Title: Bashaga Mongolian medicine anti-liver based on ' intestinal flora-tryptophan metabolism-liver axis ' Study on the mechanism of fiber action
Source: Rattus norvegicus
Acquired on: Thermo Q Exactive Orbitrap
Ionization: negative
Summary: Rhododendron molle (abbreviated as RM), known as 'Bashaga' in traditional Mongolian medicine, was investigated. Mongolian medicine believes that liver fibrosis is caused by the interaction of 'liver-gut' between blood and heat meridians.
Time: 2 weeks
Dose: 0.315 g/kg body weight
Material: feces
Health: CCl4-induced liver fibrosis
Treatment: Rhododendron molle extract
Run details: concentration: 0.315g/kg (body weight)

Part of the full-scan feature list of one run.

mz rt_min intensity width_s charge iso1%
239.9031 7.53 2.2e5 52 - -
337.2383 7.53 1.2e5 13 - -
541.3155 7.53 9.3e4 7 - -
433.2958 7.53 7.6e4 15 - -
146.9600 7.53 6.4e4 53 - -
321.2429 7.53 6.4e4 11 - -
209.1176 7.53 5.8e4 13 - -
159.8857 7.53 5.0e4 46 - -
567.3891 7.53 4.7e4 11 - -
196.9255 7.53 4.0e4 55 - -
637.4309 7.53 3.7e4 57 - -
457.3329 7.57 5.9e5 13 1 44
540.3300 7.57 5.0e5 9 - -
379.2852 7.57 2.9e5 9 - -
174.9550 7.57 2.4e5 48 - -
509.2875 7.57 2.4e5 15 1 24
606.3411 7.57 2.2e5 9 - -
457.2966 7.57 8.4e4 18 - -
144.9421 7.57 7.5e4 74 - -
423.2961 7.57 6.8e4 9 - -
491.3006 7.57 5.2e4 24 - -
517.3151 7.57 4.9e4 13 - -
563.3572 7.57 3.5e4 18 - -
209.9483 7.60 1.6e5 50 - -
461.2891 7.60 9.7e4 9 - -
480.3403 7.60 7.6e4 33 - -
314.2334 7.60 7.0e4 15 - -
111.0186 7.60 4.2e4 20 - -
341.2694 7.64 1.2e5 13 - -
291.1600 7.64 1.1e5 9 - -
471.3469 7.64 1.0e5 9 - -
527.3037 7.64 9.3e4 22 - -
576.3319 7.64 8.8e4 17 - -
543.2577 7.64 4.6e4 9 - -
525.3787 7.64 4.2e4 44 - -
180.8301 7.64 3.3e4 55 - -
396.0923 7.68 4.1e5 9 1 20
371.1525 7.68 3.7e5 9 1 22
149.9119 7.68 2.2e5 61 - -
277.1443 7.68 2.2e5 9 - -
402.2681 7.68 1.6e5 11 - -
432.0690 7.68 1.4e5 9 - -
434.0659 7.68 1.3e5 9 - -
339.2149 7.68 1.2e5 9 - -
423.1116 7.68 1.2e5 9 - -
354.1501 7.68 1.1e5 9 - -
193.9098 7.68 1.0e5 50 - -
209.0448 7.68 9.8e4 118 - -
406.1216 7.68 7.9e4 9 - -
449.2908 7.68 7.8e4 26 - -
390.1270 7.68 6.8e4 15 - -
416.1495 7.68 5.9e4 9 - -
534.0731 7.68 5.5e4 15 - -
529.3150 7.68 5.5e4 17 - -
439.1396 7.68 5.1e4 15 - -
414.1341 7.68 4.9e4 15 - -
520.2650 7.71 5.8e5 9 - -
552.2027 7.71 5.6e5 9 1 28
699.3796 7.71 3.8e5 13 1 29
477.3581 7.71 3.4e5 13 1 30
537.2551 7.71 2.9e5 9 - -
491.3377 7.71 2.4e5 15 - -
502.2939 7.71 1.6e5 9 1 41
363.2212 7.71 9.2e4 11 - -
455.2467 7.71 6.7e4 13 - -
653.3725 7.71 5.6e4 13 - -
146.0235 7.71 4.7e4 11 - -
335.2225 7.71 4.1e4 15 - -
564.3323 7.75 3.3e5 9 1 36
333.2045 7.75 2.6e5 9 - -
573.3791 7.75 1.8e5 9 - -
475.3062 7.75 1.8e5 11 1 37
418.2961 7.75 1.5e5 7 - -
340.2030 7.75 1.3e5 50 - -
481.2627 7.75 1.2e5 11 - -
411.1472 7.75 1.2e5 9 - -
178.8330 7.75 1.1e5 70 - -
525.2888 7.75 1.1e5 13 - -
742.3856 7.75 1.1e5 7 - -
436.0872 7.75 1.1e5 11 - -
445.3321 7.75 1.0e5 24 - -
216.0124 7.75 9.0e4 46 - -
361.2383 7.75 7.9e4 17 - -
647.3605 7.75 6.8e4 11 - -
428.2835 7.75 5.8e4 9 - -
551.2680 7.75 4.9e4 13 - -
251.8456 7.75 4.4e4 48 - -
191.1068 7.75 4.4e4 33 - -
196.8105 7.75 4.1e4 17 - -
341.1953 7.75 4.0e4 24 - -
251.2013 7.75 3.6e4 13 - -
279.2326 7.79 5.0e5 11 1 16
537.3247 7.79 3.8e5 13 1 33
323.2224 7.79 3.2e5 11 - -
587.3219 7.79 1.8e5 9 - -
307.8557 7.79 1.3e5 57 - -
356.2804 7.79 1.2e5 9 - -
613.3789 7.79 1.1e5 7 - -
519.2419 7.79 7.8e4 11 - -
241.1804 7.79 7.1e4 17 - -
237.2219 7.79 6.9e4 9 - -
498.2974 7.79 5.3e4 15 - -
569.4049 7.79 5.1e4 9 - -
389.2364 7.79 4.6e4 11 - -
464.3459 7.79 4.5e4 22 - -
535.3631 7.79 4.5e4 20 - -
481.2978 7.79 4.3e4 24 - -
553.2834 7.79 4.2e4 11 - -
447.3112 7.82 3.7e5 13 1 28
580.3274 7.82 1.2e5 20 - -
249.8485 7.82 7.1e4 46 - -
593.2412 7.82 4.8e4 9 - -
249.8916 7.82 4.7e4 68 - -
234.8553 7.82 4.0e4 42 - -
524.3671 7.82 4.0e4 59 - -
314.8171 7.82 3.2e4 24 - -
557.3204 7.86 5.7e5 9 1 25
128.0089 7.86 4.2e5 22 - -
224.8263 7.86 3.5e5 72 - -
480.3093 7.86 2.7e5 9 1 23
608.3174 7.86 2.3e5 9 1 33
530.3012 7.86 1.7e5 9 - -
546.3214 7.86 1.7e5 9 - -
612.2596 7.86 1.4e5 9 - -
176.8359 7.86 9.8e4 72 - -
226.8234 7.86 9.1e4 76 - -
298.2384 7.86 7.5e4 9 - -
590.3465 7.86 6.8e4 11 - -
508.3554 7.86 6.3e4 50 - -
448.3511 7.86 3.9e4 13 - -
469.2957 7.90 1.8e5 11 - -
640.2549 7.90 7.8e4 9 - -
365.2694 7.90 6.0e4 11 - -
351.2536 7.90 4.8e4 18 - -
297.8269 7.90 4.6e4 33 - -
123.8933 7.90 3.3e4 42 - -
462.3217 7.93 4.7e5 9 1 32
102.9474 7.93 2.4e5 91 - -
315.2539 7.93 2.1e5 9 - -
255.8218 7.93 1.7e5 91 - -
291.1964 7.93 1.3e5 11 - -
439.2847 7.93 1.2e5 9 - -
324.8458 7.93 1.1e5 53 - -
221.8418 7.93 8.4e4 63 - -
477.3044 7.93 6.6e4 39 - -
208.9357 7.93 3.8e4 26 - -
471.3112 7.97 6.0e5 11 1 36
523.3118 7.97 4.2e5 11 1 26
207.9178 7.97 2.9e5 107 - -
222.8292 7.97 2.9e5 91 - -
453.3007 7.97 2.1e5 11 1 30
659.5095 7.97 2.1e5 15 1 38
499.2732 7.97 1.8e5 17 1 27
257.8188 7.97 1.7e5 91 - -
219.8448 7.97 1.5e5 65 - -
125.8719 7.97 1.1e5 35 - -
180.8986 7.97 1.1e5 52 - -
257.2120 7.97 8.6e4 11 - -
244.8963 7.97 7.7e4 63 - -
136.9086 7.97 7.0e4 50 - -
267.1963 7.97 6.5e4 11 - -
308.8637 7.97 5.7e4 46 - -
327.1998 7.97 5.4e4 20 - -
262.8581 7.97 4.7e4 31 - -
353.8485 7.97 4.1e4 26 - -
297.7331 7.97 4.0e4 18 - -
320.8861 7.97 3.7e4 50 - -
517.3145 8.01 3.5e5 13 1 27
512.3227 8.01 3.3e5 9 1 25
549.2521 8.01 2.6e5 9 - -
623.3248 8.01 2.2e5 11 1 36
240.9016 8.01 2.0e5 70 - -
507.3320 8.01 1.7e5 17 1 37
534.3048 8.01 1.7e5 9 - -
361.2593 8.01 1.2e5 13 - -
420.0925 8.01 1.1e5 9 - -
535.3086 8.01 1.1e5 11 - -
422.0896 8.01 8.3e4 13 - -
463.3789 8.01 7.6e4 18 - -
242.8992 8.01 6.4e4 46 - -
465.3209 8.01 4.8e4 57 - -
443.2467 8.01 4.0e4 31 - -
112.9979 8.01 3.8e4 48 - -
537.3431 8.01 3.6e4 35 - -
478.3247 8.01 3.3e4 63 - -
566.3458 8.04 5.6e5 11 1 30
499.3093 8.04 1.5e5 15 1 25
548.3414 8.04 1.3e5 11 - -
395.1523 8.04 1.1e5 11 - -
303.1998 8.04 9.2e4 13 - -
235.9256 8.04 8.3e4 68 - -
232.8581 8.04 7.1e4 46 - -
529.2216 8.04 6.5e4 11 - -
765.5660 8.04 6.1e4 24 - -
425.2696 8.04 4.9e4 11 - -
352.8533 8.04 3.7e4 22 - -
123.0074 8.04 3.5e4 22 - -
190.0137 8.04 3.2e4 50 - -
557.4417 8.08 1.3e5 9 - -
536.3700 8.08 1.1e5 7 1 43
259.8160 8.08 7.6e4 68 - -
251.1650 8.08 5.3e4 15 - -
332.1738 8.08 4.1e4 59 - -
617.2388 8.08 3.9e4 11 - -
576.3323 8.11 5.6e5 9 1 36
501.3216 8.11 4.3e5 9 - -
433.3318 8.11 3.9e5 11 1 33
601.2465 8.11 3.7e5 7 1 38
616.1576 8.11 3.4e5 9 - -
618.1539 8.11 2.5e5 9 - -
336.8584 8.11 1.9e5 68 - -
624.3510 8.11 1.8e5 9 - -
578.2182 8.11 8.5e4 9 - -
343.2486 8.11 8.4e4 13 - -
555.2408 8.11 7.1e4 13 - -
540.3533 8.11 7.1e4 20 - -
362.8750 8.11 6.0e4 98 - -
486.3301 8.11 5.9e4 11 - -
407.2797 8.11 5.7e4 15 - -
565.2829 8.11 5.6e4 9 - -
549.3792 8.11 3.8e4 57 - -
725.3955 8.15 5.4e5 9 1 41
489.3218 8.15 1.6e5 13 - -
406.3039 8.15 1.3e5 9 - -
610.4172 8.15 1.1e5 9 - -
215.8678 8.15 1.0e5 41 - -
627.4076 8.15 9.7e4 11 - -
564.3329 8.15 9.6e4 9 - -
188.9322 8.15 6.4e4 72 - -
371.1525 8.15 6.3e4 15 - -
476.3455 8.15 5.2e4 50 - -
163.8458 8.15 5.0e4 87 - -
231.9430 8.15 4.3e4 24 - -
246.8638 8.15 3.7e4 18 - -
587.3581 8.19 3.1e5 9 - -
683.3850 8.19 2.7e5 11 - -
950.5799 8.19 1.5e5 22 1 54
639.3948 8.19 1.4e5 11 - -
353.2695 8.19 1.2e5 17 - -
127.8689 8.19 8.2e4 37 - -
217.8649 8.19 6.4e4 46 - -
225.8968 8.19 5.7e4 26 - -
242.8870 8.19 5.1e4 42 - -
275.9057 8.19 4.6e4 100 - -
441.1924 8.19 4.3e4 17 - -
494.3567 8.19 4.2e4 31 - -
163.9124 8.19 3.4e4 48 - -
461.3269 8.22 3.9e5 13 1 27
335.2590 8.22 2.7e5 9 - -
396.3116 8.22 1.5e5 15 - -
623.4519 8.22 1.5e5 78 1 41
447.3477 8.22 1.3e5 33 - -
524.3150 8.22 1.3e5 11 - -
525.3214 8.22 1.2e5 13 - -
468.2807 8.22 8.2e4 24 - -
609.2141 8.22 4.7e4 19 - -
425.2908 8.22 3.7e4 26 - -
435.3114 8.22 3.5e4 20 - -
243.1961 8.26 4.4e5 11 - -
532.9249 8.26 7.6e4 48 - -
582.1963 8.26 7.3e4 15 - -
341.2151 8.26 7.2e4 9 - -
485.2904 8.26 6.9e4 11 - -
377.2706 8.26 4.7e4 20 - -
605.2759 8.26 4.4e4 11 - -
129.0544 8.26 3.3e4 30 - -
163.9277 8.30 2.1e5 91 - -
503.3375 8.30 2.0e5 11 1 51
583.3360 8.30 1.9e5 9 - -
445.3318 8.30 1.7e5 13 1 34
387.1388 8.30 1.4e5 6 - -
489.3583 8.30 1.4e5 30 1 27
361.2378 8.30 1.3e5 9 - -
469.2960 8.30 1.3e5 11 - -
577.0781 8.30 1.2e5 11 - -
385.2367 8.30 1.2e5 11 - -
293.2486 8.30 1.1e5 13 - -
606.1924 8.30 9.5e4 9 - -
568.2172 8.30 9.2e4 9 - -
506.3245 8.30 8.4e4 11 - -
425.2308 8.30 6.5e4 9 - -
506.3583 8.30 6.4e4 9 - -
622.2652 8.30 5.5e4 9 - -
441.3005 8.30 3.9e4 13 - -
171.9095 8.30 3.6e4 48 - -
405.3006 8.33 4.8e5 13 1 29
444.3111 8.33 4.3e5 9 - -
373.2379 8.33 4.1e5 6 - -
604.3710 8.33 3.8e5 9 - -
602.1786 8.33 3.8e5 6 - -
604.1744 8.33 3.1e5 6 - -
698.9096 8.33 3.1e5 48 1 13
449.1270 8.33 2.8e5 24 1 36
479.1540 8.33 2.6e5 11 - -
437.3117 8.33 2.2e5 11 1 35
561.3270 8.33 2.1e5 9 - -
543.0983 8.33 2.1e5 9 1 21
425.1084 8.33 2.0e5 22 - -
197.8889 8.33 2.0e5 72 - -
399.2534 8.33 2.0e5 6 - -
366.2104 8.33 1.9e5 9 - -
414.1580 8.33 1.9e5 9 - -
417.3006 8.33 1.7e5 9 - -
521.3269 8.33 1.6e5 43 1 36
421.2939 8.33 1.5e5 11 - -
213.8824 8.33 1.3e5 94 - -
136.8619 8.33 1.3e5 44 - -
420.1127 8.33 1.2e5 11 - -
182.9183 8.33 1.1e5 85 - -
560.0879 8.33 9.8e4 19 - -
178.9149 8.33 9.7e4 13 - -
443.3157 8.33 9.6e4 26 - -
171.0189 8.33 9.4e4 184 - -
724.9091 8.33 9.0e4 30 - -
466.1585 8.33 8.5e4 22 - -
513.2889 8.33 8.2e4 17 - -
481.1495 8.33 8.2e4 22 - -
433.1399 8.33 6.0e4 22 - -
225.1490 8.33 5.8e4 57 - -
432.3193 8.33 5.5e4 17 - -
492.1085 8.33 5.2e4 102 - -
328.0519 8.33 5.2e4 19 - -
146.0235 8.33 4.1e4 22 - -
293.2121 8.37 5.2e5 20 - -
576.3325 8.37 4.5e5 9 - -
410.3271 8.37 3.5e5 9 - -
493.3012 8.37 2.2e5 11 1 32
247.8920 8.37 1.8e5 65 - -
587.3804 8.37 1.8e5 9 - -
247.1699 8.37 1.6e5 7 - -
207.8360 8.37 1.3e5 102 - -
218.8758 8.37 1.2e5 83 - -
459.1559 8.37 1.1e5 24 - -
265.2170 8.37 1.0e5 22 - -
434.1336 8.37 7.3e4 24 - -
193.0861 8.37 7.2e4 74 - -
476.1460 8.37 6.8e4 22 - -
551.3945 8.37 6.2e4 63 - -
245.9030 8.37 6.1e4 70 - -
416.2834 8.37 5.9e4 17 - -
515.3033 8.37 5.5e4 9 - -
197.9055 8.37 5.1e4 22 - -
220.8723 8.37 4.4e4 57 - -
525.3789 8.37 4.3e4 28 - -
161.8488 8.37 4.2e4 65 - -
511.2724 8.37 3.2e4 44 - -
419.2800 8.40 1.3e5 17 1 26
521.3481 8.40 1.2e5 15 1 30
526.3515 8.40 1.1e5 9 - -
495.2782 8.40 8.2e4 44 - -
321.2433 8.40 5.3e4 26 - -
577.2756 8.40 5.3e4 30 - -
469.2576 8.40 4.5e4 32 - -
472.8330 8.40 3.8e4 41 - -
375.2539 8.44 5.5e5 11 1 24
471.3474 8.44 4.2e5 11 1 31
489.3005 8.44 2.3e5 9 - -
619.4202 8.44 3.9e4 17 - -
469.3320 8.44 3.7e4 15 - -
466.2933 8.48 3.9e5 9 1 28
331.2309 8.48 2.2e5 6 - -
162.0185 8.48 1.1e5 122 - -
521.2927 8.48 1.1e5 15 - -
319.2277 8.48 7.0e4 13 - -
317.2142 8.48 6.4e4 9 - -
419.3166 8.48 5.1e4 20 - -
148.9690 8.48 4.0e4 52 - -
297.2256 8.51 3.3e5 11 1 21
655.3455 8.51 2.5e5 24 1 38
649.4117 8.51 2.5e5 11 - -
255.1962 8.51 2.4e5 7 - -
463.3429 8.51 2.3e5 28 1 32
538.1288 8.51 2.3e5 9 - -
536.1316 8.51 2.3e5 13 - -
440.1500 8.51 2.1e5 11 - -
439.2850 8.51 1.9e5 9 - -
329.2153 8.51 1.6e5 22 - -
153.8674 8.51 1.5e5 132 - -
205.8389 8.51 1.5e5 96 - -
413.1634 8.51 1.0e5 9 - -
475.2154 8.51 1.0e5 7 - -
401.1635 8.51 9.9e4 13 - -
343.2302 8.51 9.7e4 15 - -
533.1428 8.51 7.5e4 17 - -
297.1088 8.51 6.9e4 9 - -
381.2043 8.51 6.4e4 15 - -
465.1424 8.51 6.0e4 13 - -
396.1605 8.51 5.8e4 22 - -
170.8699 8.51 4.1e4 24 - -
416.1426 8.55 5.8e5 9 1 28
465.1560 8.55 3.2e5 11 - -
482.1457 8.55 3.2e5 11 1 28
462.0787 8.55 3.0e5 11 - -
601.4107 8.55 2.7e5 11 - -
497.0929 8.55 2.3e5 11 1 25
433.2181 8.55 2.3e5 11 1 26
432.1368 8.55 2.2e5 24 - -
426.1712 8.55 2.0e5 11 - -
216.8802 8.55 2.0e5 41 - -
442.1655 8.55 2.0e5 22 1 24
